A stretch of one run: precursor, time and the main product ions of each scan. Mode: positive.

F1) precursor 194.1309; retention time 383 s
peak_mz	rel. int.
107.0521	2019
108.0699	1794
122.0731	1554
123.0413	1490
128.0644	1443
132.0568	1538
135.0844	1475
136.0910	1443
137.0615	2517
137.0944	1074
137.1111	1089
138.0748	865
139.9407	1378
150.0923	1490
150.9413	1426
151.0773	9678
163.0825	417
164.0822	769
165.0763	1298
178.0976	1074
179.1057	10000

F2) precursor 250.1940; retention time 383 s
peak_mz	rel. int.
95.0533	731
108.0586	710
109.0666	1071
119.0870	875
121.0710	742
123.1161	947
129.0722	546
135.0841	906
137.0915	886
148.1230	886
151.0766	2430
151.1104	1998
152.0759	525
160.0860	762
160.9893	772
165.0937	1040
173.0992	845
178.1001	762
179.1065	10000
180.1106	2761
193.1597	690
194.1331	1082
207.1824	2656
221.1548	1637
221.1859	556
222.1559	752

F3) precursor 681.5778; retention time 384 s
peak_mz	rel. int.
113.0927	1716
115.0863	8262
116.0797	4211
129.1039	2316
137.1299	2056
220.2001	1896
245.1914	4790
290.1251	1896
292.1349	1936
311.0195	1996
324.2374	1737
339.3037	3213
349.2942	3892
350.2635	3792
351.2309	2375
366.1695	1816
367.3000	3733
370.2534	2156
373.2010	1757
379.1467	1976
385.3090	5547
386.3114	3413
399.3275	2854
402.2455	5327
403.3173	3232
417.7187	1757
420.2496	6968
438.2641	2156
439.2698	2256
455.3055	2335
456.2744	2056
511.2059	1757
535.2510	1876
598.0892	2576
662.2114	1816
681.5709	10000

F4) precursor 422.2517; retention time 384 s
peak_mz	rel. int.
103.9820	369
145.1090	1081
147.1192	823
149.1309	798
161.1374	688
167.0201	750
168.0799	922
170.9504	1351
175.1524	1204
185.1320	762
191.1878	811
200.0853	983
201.1673	1105
215.0322	836
216.0791	1069
221.0910	700
222.1421	750
232.1166	811
246.1067	712
250.1082	4189
284.1010	737
297.1928	884
310.1324	2236
312.2231	1266
319.1810	602
351.1844	811
356.1508	1105
362.2336	5801
363.2317	983
369.1808	958
377.1914	1425
381.2335	1425
403.0551	454
407.2744	836
422.2560	10000

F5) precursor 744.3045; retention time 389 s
peak_mz	rel. int.
411.3681	404
460.2236	3901
461.2348	1771
462.2342	1136
489.2152	497
492.2517	4824
493.2497	1678
494.2537	402
505.2171	1707
506.2202	651
519.2416	1248
520.2466	10000
521.2493	3328
522.2527	462
531.2411	1669
532.2404	841
533.2726	458
559.2333	1599
560.2386	1118
591.2626	5205
592.2661	3633
593.2741	1176
594.2728	479
744.3031	3198

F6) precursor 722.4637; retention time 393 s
peak_mz	rel. int.
95.0849	1204
100.0510	1037
133.0802	1630
135.0849	1963
184.0733	10000
187.1505	1371
235.0232	1241
249.0564	1815
252.8925	1204
253.1962	1389
315.1914	1241
333.2304	1797
371.2805	1371
386.3285	1055
409.1512	1166
421.1643	1241
423.3038	1185
444.2648	1593
456.3022	1130
467.2730	1166
473.1932	1166
495.3607	1333
505.1272	1296
537.1955	1519
543.3499	1204
547.3381	1296
579.3823	1315
602.2387	1537
633.1125	1722
639.2751	1037
667.3542	1074
673.5016	1500
687.4075	1426
688.4529	1482
689.3744	1037
722.4628	1074

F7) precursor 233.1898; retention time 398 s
peak_mz	rel. int.
105.0735	418
121.9923	478
133.1040	722
135.0795	440
145.0994	912
146.0717	532
151.0335	744
158.0056	424
161.0921	467
184.1270	1161
187.0974	434
201.1367	749
202.1359	711
203.1432	896
204.0622	424
217.1615	10000
218.1622	1694
231.1399	451

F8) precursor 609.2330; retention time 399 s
peak_mz	rel. int.
115.0888	1808
231.1113	578
275.2035	556
313.2079	528
351.3034	1005
352.2808	1538
369.3172	1398
371.3235	735
477.1972	2246
494.2259	696
495.2568	837
503.2389	1230
504.2165	1050
504.2673	983
505.2280	859
506.2325	505
506.3934	635
521.2222	696
521.2535	792
521.2928	590
522.2454	612
533.2130	881
534.2493	545
537.1947	562
537.2590	3655
539.2571	679
549.2152	8193
550.1486	707
550.2228	4739
551.2311	1993
552.2311	1027
553.2554	618
581.2470	539
591.2305	1398
593.2571	556
609.2369	10000

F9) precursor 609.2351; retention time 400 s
peak_mz	rel. int.
115.0839	792
224.1494	603
225.2148	597
319.2022	713
333.2916	1030
352.2892	835
353.1878	548
357.2994	579
369.3038	945
387.3127	573
476.2237	884
477.1986	750
481.3148	567
488.2056	652
489.2020	865
494.2147	737
503.2303	884
504.2098	884
505.2194	561
520.2184	542
521.2531	627
522.2365	835
533.2324	597
536.2095	951
537.2382	2285
549.2103	6851
550.2167	3540
551.2138	1414
553.2306	1432
567.2626	616
591.2178	1517
592.2312	567
592.2576	524
593.2404	2742
594.2256	774
609.2274	10000

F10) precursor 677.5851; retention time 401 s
peak_mz	rel. int.
105.0699	1188
109.1028	1060
115.0909	4956
129.1040	1302
130.0893	970
133.0924	1060
147.1211	1060
159.0780	1251
173.0823	1022
184.0745	10000
216.1852	1124
245.2271	970
251.2416	983
263.2370	3474
265.2544	1201
295.2883	1226
335.2995	996
339.2964	2286
347.2730	1073
359.3140	1022
368.2950	1302
377.3151	1941
378.3048	1840
388.2448	1060
395.3290	3167
396.3369	1213
399.3168	1583
403.3091	983
413.3437	1342
453.3143	1265
535.4709	3245
536.4937	3435
618.1840	970
625.3322	958
645.2596	1022
675.4438	1609

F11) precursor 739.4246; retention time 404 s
peak_mz	rel. int.
125.0924	490
131.0852	667
139.0729	1020
146.0611	646
171.1149	619
172.8625	476
196.9125	585
201.0433	510
209.1935	564
228.9095	476
230.0968	598
281.1970	734
311.2445	768
319.1878	517
326.2271	537
335.2382	517
367.2603	619
369.2667	659
371.2890	462
382.2411	551
475.7111	707
484.2743	598
503.4165	462
628.3137	578
629.1665	510
633.1523	619
649.3098	523
649.4463	612
680.4104	476
700.0836	619
707.3595	490
735.4247	523
736.5314	469
737.3557	612
737.4919	856
739.4310	10000

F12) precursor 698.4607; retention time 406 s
peak_mz	rel. int.
115.0790	2622
116.0656	1428
131.0839	1479
145.0989	1395
155.0105	1193
163.1428	1177
181.0926	1698
184.0753	10000
185.0746	1395
210.1325	1428
214.1546	1277
222.1035	1949
226.9241	1193
241.1971	1177
257.2048	1210
275.1623	1143
292.2296	1210
313.2470	1547
315.2160	1261
321.2076	1428
327.2458	1227
337.2361	1160
394.3310	1193
400.3645	1210
459.0185	1445
479.0966	1731
485.0186	1562
497.3706	1193
533.2833	1244
547.3032	1160
561.3128	1412
627.2693	1631
629.4661	1143
659.2736	1395
668.5521	2034
689.3458	1428

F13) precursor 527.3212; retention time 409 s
peak_mz	rel. int.
114.0586	1204
131.0690	1122
171.0251	1938
189.0674	1674
191.1178	1755
192.1476	1592
209.0435	1163
211.1002	1735
221.0430	1531
231.0458	2510
251.2026	1000
283.1690	1694
301.2111	673
312.1654	755
315.1031	1183
337.2719	1449
345.1959	673
345.2536	2142
366.1119	612
380.2851	939
383.2565	1224
404.8411	1183
482.1429	1082
483.3169	857
483.3454	1266
485.3183	1041
487.3791	939
495.2975	878
507.4059	980
525.3061	1327
527.3207	10000

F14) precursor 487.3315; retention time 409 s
peak_mz	rel. int.
108.0819	4017
127.1167	3231
131.0479	4238
135.1277	5242
136.1214	3538
155.0394	10000
159.0332	6026
167.0684	3538
167.1236	2402
173.0584	2970
187.1431	3277
195.1125	2228
210.1086	2927
228.1338	3188
233.0492	3538
233.1523	3452
235.0595	3102
245.1230	1703
254.1261	1966
259.1404	2752
279.2363	2970
335.1871	2664
356.2496	2489
379.2899	2884
389.2477	1529
429.1285	3713
429.2274	2577
439.3525	2621
442.2859	1397
447.2765	3624
453.2966	3581
454.3094	2271
471.3458	3670
484.3489	3231
485.3228	5676
485.3773	3845

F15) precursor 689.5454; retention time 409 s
peak_mz	rel. int.
107.0873	1231
115.0902	937
117.0654	893
122.1055	751
137.0677	6133
142.0274	741
163.9996	861
184.0716	806
195.1399	1166
237.2147	773
294.2730	817
299.1968	784
313.2725	697
344.7469	991
348.1578	872
363.0818	861
365.3183	730
395.3464	719
410.3549	817
411.3571	1307
452.2438	883
462.2028	730
484.2613	861
510.4271	784
520.2903	741
549.4846	883
558.8132	1013
575.4528	1863
576.4734	969
595.2446	904
631.1923	1263
658.5593	893
660.5079	1187
674.4749	730
687.5521	948
689.5441	10000

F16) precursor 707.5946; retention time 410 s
peak_mz	rel. int.
112.1143	1462
113.0735	3018
115.0722	1772
115.0903	10000
135.1151	2505
141.0678	2830
147.0502	1617
152.1504	1726
163.0354	1539
182.1955	1462
184.0760	6704
205.0006	1431
219.1703	1866
231.0883	1525
341.2662	2598
357.3008	1431
365.3209	1447
371.2284	1431
375.2999	1477
376.2440	1477
387.7453	1477
393.1984	1555
393.3026	2598
394.2993	1525
395.2968	1509
411.3181	4541
412.3246	4370
415.3456	1415
429.3338	6782
543.3831	1587
563.4970	1587
626.2281	1477
645.3487	2084
690.5605	2100
705.4591	1945
707.5874	5771

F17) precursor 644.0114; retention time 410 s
peak_mz	rel. int.
105.0693	1641
115.0889	9077
115.1264	1920
116.0627	1954
116.0814	1868
141.0665	2827
159.0765	1990
174.0787	1763
181.1241	1937
205.1269	1519
217.0853	1990
239.2352	2671
266.1714	2303
322.2694	1763
340.3059	3088
349.2797	3125
353.3117	1536
367.2877	3474
368.2945	3735
371.3283	1710
385.3009	7031
386.2985	1710
403.3177	5430
482.2374	1571
537.2247	1693
551.2053	10000
552.2269	2391
559.0189	1727
584.2319	1553
595.1982	2024
601.2120	1990
608.2488	1780
628.2516	1902
641.2543	4468
641.5480	5742
644.0128	3560

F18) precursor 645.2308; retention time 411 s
peak_mz	rel. int.
115.0905	3845
141.0723	895
184.0732	804
256.2726	787
295.1310	845
346.2157	804
367.2956	1177
369.3078	828
371.3264	853
385.3071	1301
404.3120	862
444.1913	903
523.2119	1152
547.2007	928
548.2458	795
551.2018	10000
552.2142	6860
553.2051	886
569.2144	3545
573.2366	837
585.2103	1906
595.1980	3984
596.2032	2585
597.1926	1558
601.2310	1964
602.2397	1591
605.2435	1152
623.2488	1011
624.2399	886
627.2130	2411
628.2308	2238
630.4860	845
642.3051	1276
642.5370	1392
643.3357	1135
645.2249	7061

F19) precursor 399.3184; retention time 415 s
peak_mz	rel. int.
115.9563	2320
119.0892	8716
130.0545	6959
131.9825	6400
133.9644	3359
135.1182	6638
175.1432	5837
176.1142	6158
195.9229	4639
216.2482	2240
219.1254	4080
230.2638	3759
257.1341	4560
272.9623	4001
273.8682	5920
303.2344	3838
315.1634	6479
323.9644	10000
351.1153	4719
375.0944	7280
379.2894	5599
393.2225	3918

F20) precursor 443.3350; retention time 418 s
peak_mz	rel. int.
107.0824	682
124.1170	494
125.0924	479
131.0375	523
133.1064	821
135.1138	588
147.1197	574
159.1146	719
163.1489	1177
175.0174	472
178.9682	588
187.1519	494
189.1622	1125
190.1237	349
191.1973	545
199.1189	806
202.1656	552
203.1062	407
214.1391	486
217.0756	595
231.0788	436
237.1375	421
255.1863	450
255.2111	545
266.2500	465
309.2867	552
328.2404	530
331.1201	399
360.1160	566
363.1562	349
370.2331	385
381.2851	588
440.3988	581
441.3301	712
441.3696	428
443.3379	10000

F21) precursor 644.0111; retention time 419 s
peak_mz	rel. int.
107.0522	1307
107.0909	1179
115.0891	10000
116.0719	3513
116.1015	1013
141.0634	1820
150.1361	1410
163.1100	1089
168.9890	1025
174.0815	1025
252.2240	1128
253.1904	1089
304.2821	1064
308.1876	1333
309.1843	1077
313.2197	1538
339.3053	1538
349.2636	1013
349.2938	1115
350.2758	1680
351.2270	1141
367.2895	1512
368.2889	1538
385.3008	1974
386.3094	1102
403.3169	2487
408.2484	1013
435.3156	1038
472.1644	1230
490.8194	1398
521.2285	1256
617.4339	1141
640.2549	1641
641.2496	1538
641.5380	3987
644.0019	2449

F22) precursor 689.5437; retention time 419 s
peak_mz	rel. int.
107.0767	1153
109.1015	1128
115.0881	1040
137.0710	7544
155.0901	915
164.0086	840
184.0845	952
209.1249	827
237.2220	1880
277.2014	840
279.2401	902
313.2784	865
326.1833	1880
329.1632	1078
338.2611	840
363.1760	1241
376.2980	890
378.9212	1028
389.2963	827
394.3051	1254
411.3553	940
487.1496	852
519.9941	915
549.4936	2593
571.4043	940
575.4618	2006
576.4805	1290
577.4759	1153
587.9167	902
636.2180	990
653.2283	865
656.4228	865
661.3295	952
672.5442	1592
678.0267	852
689.5438	10000

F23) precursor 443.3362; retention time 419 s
peak_mz	rel. int.
107.0567	726
109.0910	869
121.1037	779
123.0691	932
137.1350	672
145.1084	663
149.1320	1344
165.0944	735
175.1113	663
175.1503	789
180.1483	636
181.1225	717
186.1427	762
187.1486	573
199.1417	789
214.1687	681
219.2075	726
233.1879	600
243.2029	654
244.1370	583
255.2072	923
258.2286	753
261.1243	573
290.2499	762
305.1726	726
326.3018	529
331.3231	869
335.1515	851
358.1725	600
359.2195	627
361.2137	681
386.3018	645
403.2811	672
416.3601	717
441.3279	573
443.3319	10000

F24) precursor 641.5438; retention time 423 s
peak_mz	rel. int.
115.0892	4695
133.0976	1624
141.0716	2002
337.2873	1365
349.2838	1826
367.2902	1088
368.2841	1642
385.3027	4309
386.3069	1624
403.3317	1107
462.2056	2075
490.2052	10000
491.2035	5767
493.2396	2113
494.2178	1522
522.2331	1301
546.2402	1236
547.2356	2362
548.2452	2288
552.2441	1652
563.2401	1320
564.2241	1512
566.2468	3645
566.2777	2769
567.2414	1670
573.2079	1190
579.2647	3469
580.2574	1725
591.2218	7480
592.2239	2186
607.2704	2067
608.2725	1273
623.2468	1965
639.2842	7583
639.4374	1236
641.5488	4097

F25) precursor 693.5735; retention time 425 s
peak_mz	rel. int.
95.0874	760
98.0621	895
98.1037	831
115.0865	10000
116.0847	1354
125.0757	776
137.0684	1204
140.0956	768
152.0727	934
157.1096	966
184.0806	1172
266.2687	760
357.2978	958
366.2804	879
375.2893	1465
377.2538	768
383.2192	958
393.3141	2588
394.2909	1426
395.3214	1156
397.3479	776
411.3159	2620
429.3289	807
464.2037	792
544.2129	1251
549.4793	1710
560.1959	1196
617.4156	736
657.5764	752
661.3963	800
677.2690	871
690.4041	1124
690.5436	2194
691.3690	1528
691.5497	982
693.5679	2415

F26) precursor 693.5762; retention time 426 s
peak_mz	rel. int.
115.0866	10000
116.0730	1029
137.0719	1510
184.0735	2517
209.1152	1376
257.1089	1197
280.2509	1252
317.2239	1096
329.1373	1096
353.3169	1376
359.2250	1040
375.3009	2886
376.2202	1006
376.3047	1309
392.3229	1040
394.3090	1566
397.3578	1544
411.3183	5952
412.3263	3804
413.1011	1141
413.3359	1186
414.1817	1052
414.3412	1354
429.3270	3704
430.3503	1320
526.6041	1074
549.4874	2047
550.4822	1421
575.4972	1711
675.5531	2013
676.5661	1241
690.5480	1722
691.3825	1365
691.4311	1085
691.5446	2472
693.5724	2561

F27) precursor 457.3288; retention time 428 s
peak_mz	rel. int.
105.0738	3070
107.0503	6099
109.0678	7595
111.1169	7751
119.0632	4094
123.0824	2951
127.0786	4016
133.0997	6062
135.0459	10000
135.1215	6218
145.1017	3660
147.1159	6452
148.1220	3582
153.0674	3307
164.1362	3070
189.1602	3385
191.1775	4369
192.1861	5668
197.1372	4606
201.1074	3148
201.1597	6099
204.1424	2912
209.1309	3463
219.1431	3109
225.1789	3345
226.1350	3620
229.1257	3542
261.1708	3779
269.0575	3976
271.1583	3542
273.2047	3816
276.1441	2873
285.1824	3620
288.1838	3267
395.2026	3148
455.3171	3226

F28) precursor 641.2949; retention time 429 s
peak_mz	rel. int.
115.0880	1940
116.0733	267
159.0808	238
173.0942	262
339.2673	392
339.2961	494
349.2798	475
350.2674	302
350.2989	277
366.3109	248
367.2924	337
368.2762	414
369.3180	456
371.3317	427
385.3077	2253
386.2934	400
403.3226	1050
489.1971	225
536.2325	256
550.2626	227
551.2308	286
579.2180	252
581.2219	340
581.2792	442
582.2816	281
606.2482	227
607.2584	948
608.2479	508
609.2955	310
623.5354	279
638.2288	262
638.5550	238
639.2469	2793
639.4023	273
639.5624	473
641.2929	10000

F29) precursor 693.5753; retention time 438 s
peak_mz	rel. int.
95.0829	1003
109.1022	875
115.0881	10000
116.0720	1377
121.1135	875
123.1313	905
133.0943	1208
137.0678	846
159.0750	2036
184.0736	6147
265.2529	893
313.2710	787
357.2938	1068
365.3359	1120
366.3179	980
375.3038	2969
376.2923	928
393.3090	1686
394.2972	1849
395.3094	828
397.3383	1814
411.3218	7578
412.3184	2498
413.3398	782
429.3326	3933
430.3335	782
549.4808	5029
550.4885	2590
551.4975	1709
664.4633	1820
675.5705	1108
676.5526	846
690.5607	2510
691.4749	1003
691.5707	823
693.5797	7627

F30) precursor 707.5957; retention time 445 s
peak_mz	rel. int.
109.1035	1683
115.0871	10000
116.0673	1976
125.0664	2491
125.1355	1632
138.0706	1821
141.0668	1821
184.0750	3367
214.1752	1873
222.1213	1821
239.2377	2903
243.2141	1787
274.2310	2096
290.0420	1495
301.2182	1615
327.0806	1632
335.2542	1855
365.3091	1736
375.3004	3813
393.3125	3110
394.2868	2028
396.2660	1666
411.3210	6841
412.3193	4829
429.3357	4570
453.2350	2440
481.3144	1632
518.2897	1495
535.4756	1719
563.5106	8301
564.5144	5273
579.3560	1753
589.5124	1821
705.4320	1495
705.4997	2354
707.5867	6392

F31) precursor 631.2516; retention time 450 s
peak_mz	rel. int.
135.0804	1547
159.0803	1565
201.1633	1768
209.1987	1621
237.1253	1676
250.9690	1676
267.1302	1510
279.1523	1547
333.1466	1768
352.9503	1565
353.3169	1547
385.0943	1583
396.1883	1658
482.2153	1565
509.2052	2007
511.2403	2671
514.7417	2430
515.2522	2247
527.2416	1547
537.2297	10000
538.2338	5103
541.2707	1547
543.2355	1824
543.2916	2063
555.2433	5508
556.2421	3811
558.7442	1603
569.2707	1786
571.2366	1676
581.2205	5229
582.2209	2874
587.2735	5581
588.2637	1934
613.2487	2487
629.4317	2375
631.2538	9634

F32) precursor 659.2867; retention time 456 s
peak_mz	rel. int.
115.0898	456
131.0829	272
159.1156	288
219.1709	420
231.2204	360
237.1389	304
275.1463	288
293.2257	376
320.1353	284
323.2024	352
351.2424	316
385.2932	284
418.0856	292
435.2138	308
437.3074	320
439.2100	392
470.0992	288
482.2841	396
489.2581	284
490.2003	768
491.2142	272
492.2161	308
512.3503	356
525.1952	300
531.2412	344
540.2313	304
542.2443	336
563.4971	272
569.2628	332
599.4028	264
606.2422	1092
607.5059	268
623.4485	388
637.1114	296
656.3221	280
659.2891	10000

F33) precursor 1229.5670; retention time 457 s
peak_mz	rel. int.
593.2745	10000
594.2782	4097
595.2827	721
637.2704	1724
638.2637	609
639.2802	3813
640.2863	1165

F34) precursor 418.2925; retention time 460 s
peak_mz	rel. int.
97.0721	1409
110.0612	1237
129.0939	1440
159.1203	882
171.1663	1301
175.1151	936
189.1247	634
283.2641	323
304.1565	1322
306.1327	613
306.1722	1312
310.0421	1053
352.2909	516
391.2863	505
418.2983	10000

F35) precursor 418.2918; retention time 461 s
peak_mz	rel. int.
127.0481	1143
134.1046	939
143.0796	571
151.0371	884
151.1208	1102
168.0780	1021
181.0880	871
187.1551	1483
206.1336	803
230.0795	993
241.1283	993
304.1475	1537
306.1731	2776
416.1883	1088
418.2933	10000

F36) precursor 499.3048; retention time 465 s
peak_mz	rel. int.
119.0838	241
121.0924	423
131.0898	543
133.0986	362
135.0753	161
138.0680	394
149.1277	117
149.1487	129
157.1030	322
159.1156	382
180.1444	326
189.1659	270
218.1156	334
221.1188	205
223.0949	225
225.1368	447
289.1823	274
335.2223	1251
336.2205	233
371.2141	282
381.3120	382
390.1321	221
418.3069	189
421.3101	225
441.3450	246
443.3430	117
454.1973	113
482.4038	201
483.3446	217
496.3023	217
497.1942	181
497.2803	249
499.3022	10000

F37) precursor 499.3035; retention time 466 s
peak_mz	rel. int.
146.0757	1205
147.1150	1273
157.0990	1036
159.0805	1715
174.9950	1205
175.1291	2224
183.1146	1036
188.0922	1002
195.1136	984
203.1797	1223
215.1467	1053
215.1785	849
221.1483	1409
234.0727	1104
235.1118	1715
244.2221	1223
252.1251	1138
281.1935	1138
289.2177	1511
299.1935	1613
303.1584	1205
330.1867	815
381.3110	611
390.1905	1069
390.2482	543
434.2199	1104
436.4961	662
438.9923	1324
439.3518	1104
455.3321	1205
457.0344	1121
457.3703	832
464.2470	594
483.3682	1121
497.3924	781
499.3004	10000

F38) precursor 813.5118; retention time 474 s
peak_mz	rel. int.
127.0369	312
130.0865	272
135.1176	255
141.0860	433
167.0664	278
173.0773	325
184.0736	4204
205.0926	248
256.1313	255
271.2067	342
298.2776	251
337.1136	386
347.2230	245
352.2755	456
357.1920	272
408.1880	282
447.3220	262
474.2252	345
484.2596	275
505.3781	255
519.2751	409
520.2898	426
534.3062	312
535.2933	1532
536.2946	265
537.3021	473
593.4637	325
622.7307	282
651.5219	272
663.5521	349
675.4486	298
736.3675	315
754.4652	339
755.5413	278
785.3596	251
813.5138	10000

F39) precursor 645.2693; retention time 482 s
peak_mz	rel. int.
113.0551	429
137.0669	3745
152.1522	624
160.0923	374
219.1149	619
227.1430	374
247.1835	385
277.2069	454
282.2364	385
302.1503	385
305.2964	414
307.2094	399
308.1923	494
315.0963	399
325.3026	374
367.2905	454
379.1842	389
391.3012	499
474.3208	414
481.3918	564
499.1992	404
507.2959	389
537.2260	849
542.2878	394
570.2273	379
585.2428	2007
586.2503	2017
595.2371	689
606.2972	544
613.2445	2147
614.2470	1403
627.2639	1653
641.4316	399
641.9207	684
642.4280	634
645.2683	10000

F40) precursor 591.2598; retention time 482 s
peak_mz	rel. int.
107.0938	386
135.0456	260
146.0425	274
155.1227	330
162.1176	309
165.0106	337
171.0700	267
173.0729	246
199.1540	320
210.0635	249
230.1238	295
249.2220	246
253.1931	379
269.1655	291
324.2031	295
403.3220	316
460.2307	249
461.2206	281
472.2247	540
473.2356	330
489.2529	355
503.1975	302
505.1848	305
515.2670	516
519.2363	263
531.2325	579
532.2406	832
533.2509	1488
534.2486	337
539.4122	298
546.3779	305
549.2627	284
564.2596	263
588.4283	348
589.4186	270
591.2611	10000

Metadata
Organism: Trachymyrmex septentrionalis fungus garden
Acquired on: maXis
Run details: latitude and longitude as deposited: 35.86 N, 78.76 W; method: reverse phase C18, ESI positive, maXis Q-TOF; extract: dichloromethane-methanol 2:1; material: fungus garden
Dataset: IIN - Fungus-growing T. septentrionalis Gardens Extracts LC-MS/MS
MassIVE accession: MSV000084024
